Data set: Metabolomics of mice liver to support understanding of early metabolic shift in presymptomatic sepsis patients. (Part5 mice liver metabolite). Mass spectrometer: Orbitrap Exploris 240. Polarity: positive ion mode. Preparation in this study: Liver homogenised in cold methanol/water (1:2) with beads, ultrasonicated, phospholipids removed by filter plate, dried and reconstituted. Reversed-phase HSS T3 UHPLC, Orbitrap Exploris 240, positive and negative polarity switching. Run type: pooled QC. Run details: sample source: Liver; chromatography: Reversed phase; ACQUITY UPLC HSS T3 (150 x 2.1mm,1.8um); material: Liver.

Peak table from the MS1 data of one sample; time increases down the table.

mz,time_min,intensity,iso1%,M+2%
502.261,5.53,4.1e5,24,-
187.108,5.53,3.4e5,-,-
298.137,5.53,3.4e5,-,-
126.118,5.53,3.3e5,-,-
529.832,5.53,3.3e5,-,-
570.372,5.53,1.9e5,82,-
567.877,5.53,1.7e5,-,-
195.112,5.53,1.4e5,-,-
172.124,5.53,1.4e5,-,-
524.244,5.53,1.3e5,-,-
360.214,5.54,7.5e5,33,-
606.328,5.54,2.8e5,55,-
544.769,5.54,2.4e5,-,-
710.850,5.54,1.4e5,89,-
385.209,5.54,1.2e5,-,-
233.150,5.55,1.2e6,9,-
307.709,5.55,1.1e6,31,-
251.106,5.55,7.5e5,-,-
171.113,5.55,3.5e5,-,-
280.669,5.55,2.8e5,-,-
209.102,5.55,2.7e5,-,-
130.086,5.55,2.4e5,-,-
100.076,5.55,2.1e5,-,-
668.344,5.55,2.0e5,-,-
389.252,5.55,1.9e5,-,-
282.142,5.55,1.7e5,-,-
134.081,5.55,1.6e5,-,-
474.304,5.55,1.5e5,-,-
393.135,5.55,1.3e5,-,-
373.281,5.56,1.3e6,19,-
421.256,5.56,3.4e5,26,-
487.257,5.56,2.7e5,41,-
331.234,5.56,2.4e5,-,-
352.214,5.56,2.1e5,-,-
246.145,5.56,2.0e5,-,-
317.182,5.56,2.0e5,-,-
268.127,5.56,1.7e5,-,-
542.276,5.56,1.6e5,87,-
157.097,5.56,1.4e5,-,-
149.060,5.58,1.1e6,12,-
266.011,5.58,8.0e5,10,12
369.175,5.58,7.3e5,15,-
131.049,5.58,6.4e5,-,-
485.309,5.58,4.9e5,24,-
385.085,5.58,4.5e5,-,-
550.163,5.58,4.3e5,-,-
349.154,5.58,4.1e5,-,-
437.215,5.58,4.0e5,45,-
103.054,5.58,3.3e5,-,-
208.133,5.58,2.1e5,-,-
247.111,5.58,1.9e5,-,-
375.224,5.58,1.7e5,-,-
549.155,5.58,1.7e5,-,-
407.066,5.58,1.4e5,-,-
107.049,5.58,1.4e5,-,-
167.083,5.58,1.3e5,-,-
418.753,5.59,1.2e6,45,-
373.256,5.59,3.4e5,-,-
384.772,5.59,2.2e5,-,-
271.109,5.59,1.9e5,-,-
150.058,5.59,1.8e5,-,-
304.187,5.59,1.2e5,-,-
643.391,5.60,6.4e5,75,-
555.307,5.60,2.1e5,52,-
204.087,5.60,1.3e5,-,-
429.263,5.61,3.7e5,87,-
508.261,5.61,2.7e5,52,-
300.217,5.61,2.2e5,-,-
568.297,5.61,2.2e5,-,-
360.167,5.61,1.5e5,-,-
417.246,5.61,1.5e5,-,-
221.170,5.61,1.4e5,-,-
542.330,5.61,1.4e5,32,-
281.107,5.61,1.2e5,-,-
260.161,5.62,1.0e6,-,-
213.160,5.62,3.9e5,-,-
311.687,5.62,3.1e5,34,-
338.859,5.62,3.1e5,56,-
631.792,5.62,3.1e5,54,-
282.143,5.62,2.7e5,-,-
359.104,5.62,2.5e5,-,-
409.245,5.62,2.4e5,-,-
222.149,5.62,2.3e5,-,-
416.262,5.62,2.1e5,-,-
507.785,5.62,1.3e5,-,-
306.112,5.63,1.3e6,11,3
570.325,5.63,1.2e6,31,-
485.359,5.63,1.1e6,28,-
476.272,5.63,7.9e5,23,-
203.139,5.63,6.7e5,-,-
328.094,5.63,5.9e5,11,-
522.304,5.63,5.4e5,-,-
376.263,5.63,5.1e5,43,-
357.866,5.63,3.0e5,38,-
283.129,5.63,2.9e5,-,-
321.099,5.63,2.2e5,-,-
242.150,5.63,2.0e5,-,-
536.296,5.63,1.5e5,41,-
402.271,5.63,1.5e5,-,-
316.212,5.64,6.9e5,-,-
290.171,5.64,3.2e5,-,-
530.265,5.64,3.0e5,54,-
399.266,5.64,2.3e5,-,-
419.779,5.64,1.3e5,-,-
302.196,5.65,1.1e6,16,-
275.100,5.65,1.1e6,14,-
136.076,5.65,5.2e5,-,-
418.266,5.65,2.2e5,-,-
332.171,5.67,8.5e5,12,-
465.743,5.67,3.4e5,44,-
331.234,5.67,2.4e5,-,-
153.041,5.67,1.6e5,-,-
89.060,5.68,7.7e5,-,-
133.086,5.68,7.0e5,-,-
217.105,5.68,3.2e5,-,-
549.781,5.68,3.1e5,59,-
390.187,5.68,3.1e5,-,-
177.112,5.68,2.8e5,-,-
527.338,5.68,2.4e5,78,-
319.140,5.68,2.0e5,-,-
107.070,5.68,1.9e5,-,-
292.133,5.69,6.6e5,-,-
382.245,5.69,3.8e5,-,-
401.287,5.69,3.1e5,-,-
477.293,5.69,2.7e5,-,-
241.116,5.69,2.6e5,-,-
359.240,5.69,2.4e5,-,-
346.137,5.69,2.0e5,-,-
247.129,5.69,2.0e5,-,-
173.128,5.69,1.6e5,-,-
201.123,5.69,1.5e5,-,-
241.215,5.69,1.2e5,-,-
377.146,5.70,5.9e5,17,-
324.156,5.70,5.5e5,16,-
137.046,5.70,5.2e5,-,-
251.077,5.70,5.1e5,-,-
444.293,5.70,4.3e5,24,-
494.261,5.70,3.1e5,22,-
480.714,5.70,3.0e5,-,-
273.059,5.70,2.5e5,-,-
549.234,5.70,2.4e5,-,-
513.303,5.70,1.9e5,-,-
659.024,5.70,1.6e5,94,-
494.746,5.70,1.5e5,-,-
494.520,5.70,1.3e5,-,-
331.192,5.70,1.2e5,-,-
616.322,5.71,3.9e5,96,-
382.180,5.71,3.2e5,21,-
505.611,5.71,2.0e5,71,-
468.245,5.71,1.7e5,40,-
537.817,5.71,1.2e5,-,-
233.149,5.72,3.6e5,-,-
421.275,5.72,2.5e5,73,-
631.409,5.72,1.6e5,-,-
306.197,5.72,1.3e5,-,-
118.086,5.74,8.9e5,-,-
225.121,5.74,3.9e5,-,-
72.081,5.74,3.8e5,-,-
229.118,5.74,3.5e5,-,-
268.127,5.74,3.4e5,-,-
317.161,5.74,2.7e5,22,-
104.071,5.74,1.7e5,-,-
228.134,5.74,1.5e5,-,-
384.772,5.75,1.1e6,52,-
340.198,5.75,1.1e6,16,-
413.607,5.75,9.4e5,65,-
357.747,5.75,4.8e5,38,-
522.667,5.75,4.7e5,96,-
619.907,5.75,4.0e5,61,-
331.234,5.75,3.9e5,-,-
373.281,5.75,3.6e5,19,-
256.850,5.75,3.3e5,-,-
286.176,5.75,2.3e5,-,-
574.311,5.75,1.9e5,50,-
369.219,5.76,5.4e5,-,-
460.217,5.76,4.5e5,47,-
365.182,5.76,4.0e5,-,-
300.202,5.76,2.7e5,-,-
345.250,5.76,1.7e5,-,-
615.283,5.76,1.5e5,-,-
283.175,5.76,1.5e5,-,-
281.150,5.77,8.2e5,-,-
74.096,5.77,3.6e5,-,-
273.174,5.77,3.4e5,-,-
494.265,5.77,3.2e5,53,-
505.256,5.77,2.2e5,44,-
162.076,5.77,1.2e5,-,-
275.124,5.77,1.2e5,-,-
261.145,5.78,1.2e6,11,-
302.160,5.78,8.2e5,-,-
446.272,5.78,4.5e5,-,-
360.213,5.78,3.9e5,11,-
473.308,5.78,3.1e5,-,-
401.287,5.78,3.1e5,-,-
595.353,5.78,3.0e5,60,-
279.134,5.78,2.4e5,12,-
283.104,5.78,2.2e5,-,-
664.786,5.78,2.1e5,68,-
545.341,5.78,2.1e5,-,-
359.240,5.78,1.5e5,-,-
459.293,5.78,1.5e5,-,-
397.238,5.78,1.2e5,-,-
202.107,5.79,1.2e6,-,-
243.134,5.79,1.2e6,10,-
242.150,5.79,1.1e6,10,-
90.055,5.79,7.7e5,-,-
258.074,5.79,5.1e5,-,-
282.143,5.79,4.6e5,-,-
423.224,5.79,3.7e5,26,-
184.097,5.79,3.7e5,-,-
415.737,5.79,3.7e5,-,-
350.153,5.79,2.0e5,-,-
292.132,5.79,1.9e5,-,-
393.224,5.79,1.2e5,-,-
629.670,5.79,1.2e5,88,-
120.081,5.80,4.9e5,-,-
269.159,5.80,4.6e5,13,-
259.105,5.80,2.2e5,-,-
501.754,5.80,2.0e5,56,-
352.187,5.80,1.7e5,-,-
333.156,5.80,1.6e5,-,-
249.127,5.82,1.1e6,-,-
429.725,5.82,1.8e5,59,-
384.115,5.82,1.7e5,-,-
517.275,5.82,1.6e5,84,-
331.198,5.82,1.5e5,-,-
382.197,5.82,1.5e5,-,-
179.070,5.83,9.0e5,10,-
265.122,5.83,6.4e5,-,-
218.079,5.83,3.0e5,-,-
136.076,5.83,2.9e5,-,-
206.139,5.83,2.7e5,-,-
137.060,5.83,1.7e5,-,-
272.202,5.83,1.3e5,-,-
189.123,5.84,1.0e6,-,-
458.309,5.84,6.0e5,25,-
221.170,5.84,4.5e5,-,-
143.118,5.84,2.7e5,-,-
297.145,5.84,2.2e5,-,-
340.150,5.84,2.1e5,-,-
362.132,5.84,1.9e5,-,-
288.192,5.84,1.8e5,15,-
652.856,5.84,1.8e5,-,-
657.357,5.84,1.3e5,-,-
477.235,5.85,9.9e5,26,-
247.129,5.85,5.6e5,-,-
254.094,5.85,4.9e5,-,-
300.156,5.85,2.0e5,-,-
396.209,5.85,1.8e5,61,-
659.373,5.85,1.8e5,-,-
468.731,5.85,1.7e5,-,-
472.300,5.85,1.5e5,-,-
409.748,5.85,1.4e5,69,-
256.091,5.85,1.4e5,-,-
448.942,5.85,1.4e5,-,-
132.102,5.86,1.4e6,-,-
373.244,5.86,9.6e5,-,-
225.121,5.86,8.8e5,8,-
523.257,5.86,7.6e5,55,-
501.315,5.86,6.8e5,22,-
425.215,5.86,5.5e5,45,-
157.133,5.86,4.0e5,-,-
104.071,5.86,2.2e5,-,-
437.286,5.86,2.0e5,82,-
373.256,5.86,1.7e5,-,-
534.248,5.86,1.6e5,-,-
382.245,5.86,1.6e5,-,-
405.271,5.86,1.5e5,-,-
406.261,5.86,1.3e5,-,-
303.064,5.86,1.3e5,-,-
431.214,5.86,1.2e5,-,-
401.287,5.87,2.9e5,18,-
185.128,5.87,2.4e5,-,-
274.176,5.87,2.4e5,-,-
423.235,5.87,2.1e5,-,-
296.158,5.87,1.4e5,-,-
491.270,5.87,1.4e5,-,-
290.171,5.88,1.3e6,-,-
312.153,5.88,9.8e5,-,-
300.217,5.88,4.2e5,-,-
201.123,5.88,1.5e5,-,-
504.647,5.88,1.4e5,83,-
536.840,5.88,1.4e5,-,-
508.255,5.88,1.4e5,-,-
255.132,5.89,6.1e5,-,-
256.850,5.89,5.2e5,55,-
306.145,5.89,3.4e5,-,-
418.279,5.89,2.5e5,82,-
556.345,5.89,2.5e5,-,-
215.139,5.89,2.2e5,-,-
567.344,5.89,1.2e5,-,-
252.109,5.89,1.2e5,-,-
333.192,5.91,3.6e5,23,-
444.223,5.91,3.5e5,57,-
589.260,5.91,3.3e5,56,-
331.198,5.91,3.3e5,-,-
364.719,5.91,3.2e5,38,-
482.245,5.91,2.4e5,45,-
417.246,5.91,2.3e5,-,-
515.643,5.91,2.1e5,58,-
359.229,5.91,1.8e5,-,-
565.334,5.91,1.2e5,-,-
314.716,5.92,8.6e5,-,-
253.128,5.92,6.8e5,-,-
369.175,5.92,5.3e5,17,-
281.099,5.92,5.2e5,-,-
347.193,5.92,5.0e5,-,-
269.159,5.92,3.5e5,-,-
270.155,5.92,1.9e5,-,-
649.981,5.92,1.5e5,96,-
516.212,5.92,1.4e5,-,-
308.197,5.93,9.1e5,-,-
437.251,5.93,3.8e5,21,-
350.171,5.93,2.9e5,-,-
373.281,5.93,1.6e5,-,-
279.137,5.93,1.5e5,-,-
437.200,5.93,1.5e5,-,-
242.666,5.94,4.2e5,-,-
159.102,5.94,3.1e5,-,-
499.252,5.94,2.5e5,-,-
487.782,5.94,2.4e5,54,-
370.214,5.94,2.3e5,-,-
258.170,5.94,2.3e5,-,-
276.181,5.94,2.2e5,-,-
85.065,5.94,1.8e5,-,-
360.213,5.94,1.4e5,-,-
484.324,5.94,1.3e5,-,-
264.873,5.94,1.3e5,-,-
344.211,5.95,8.1e5,43,-
313.122,5.95,4.5e5,18,-
645.877,5.95,3.9e5,81,-
253.152,5.95,2.9e5,-,-
386.213,5.95,2.7e5,-,-
393.225,5.95,2.6e5,-,-
394.744,5.95,2.1e5,-,-
430.920,5.95,2.0e5,-,-
327.181,5.95,2.0e5,-,-
389.206,5.95,1.8e5,-,-
475.251,5.95,1.8e5,-,-
497.233,5.95,1.8e5,-,-
524.285,5.95,1.2e5,-,-
288.192,5.96,1.3e6,17,-
250.093,5.96,6.0e5,-,-
310.174,5.96,4.8e5,-,-
199.144,5.96,4.3e5,-,-
450.209,5.96,3.7e5,55,-
405.733,5.96,3.2e5,-,-
344.228,5.96,3.2e5,-,-
554.330,5.96,2.7e5,-,-
755.411,5.96,2.0e5,-,-
351.224,5.96,1.5e5,-,-
480.786,5.96,1.4e5,-,-
755.746,5.96,1.2e5,-,-
350.217,5.97,6.9e5,49,-
361.198,5.97,5.1e5,-,-
524.822,5.97,5.0e5,62,-
540.179,5.97,2.6e5,-,-
425.251,5.97,1.9e5,-,-
572.313,5.97,1.9e5,92,-
444.293,5.97,1.5e5,-,-
717.875,5.97,1.4e5,-,-
735.389,5.97,1.2e5,-,-
701.438,5.98,1.3e6,79,-
485.934,5.98,3.3e5,56,-
283.126,5.98,2.4e5,-,-
831.421,5.98,2.0e5,46,-
183.149,5.98,1.6e5,-,-
165.112,5.98,1.5e5,-,-
254.094,6.00,9.7e5,-,-
603.829,6.00,8.5e5,69,-
255.131,6.00,4.2e5,-,-
343.531,6.00,4.2e5,56,-
501.303,6.00,3.8e5,-,-
658.341,6.00,3.2e5,92,-
708.371,6.00,3.1e5,92,-
542.042,6.00,3.1e5,-,-
256.091,6.00,2.8e5,-,-
722.054,6.00,2.5e5,122,-
689.364,6.00,2.3e5,96,-
523.285,6.00,2.3e5,-,-
643.360,6.00,2.2e5,-,-
503.830,6.00,2.2e5,-,-
541.792,6.00,2.2e5,66,-
791.380,6.00,1.7e5,-,-
401.287,6.00,1.6e5,-,-
531.782,6.00,1.5e5,38,-
215.139,6.00,1.4e5,-,-
332.218,6.00,1.4e5,-,-
256.175,6.01,9.0e5,-,-
251.106,6.01,7.2e5,-,-
133.086,6.01,6.4e5,-,-
362.538,6.01,5.7e5,63,-
462.238,6.01,5.1e5,-,-
409.172,6.01,4.8e5,-,-
381.225,6.01,3.4e5,-,-
685.616,6.01,3.2e5,41,-
364.755,6.01,3.1e5,-,-
352.187,6.01,2.0e5,-,-
177.112,6.01,1.8e5,-,-
475.265,6.02,1.1e6,53,-
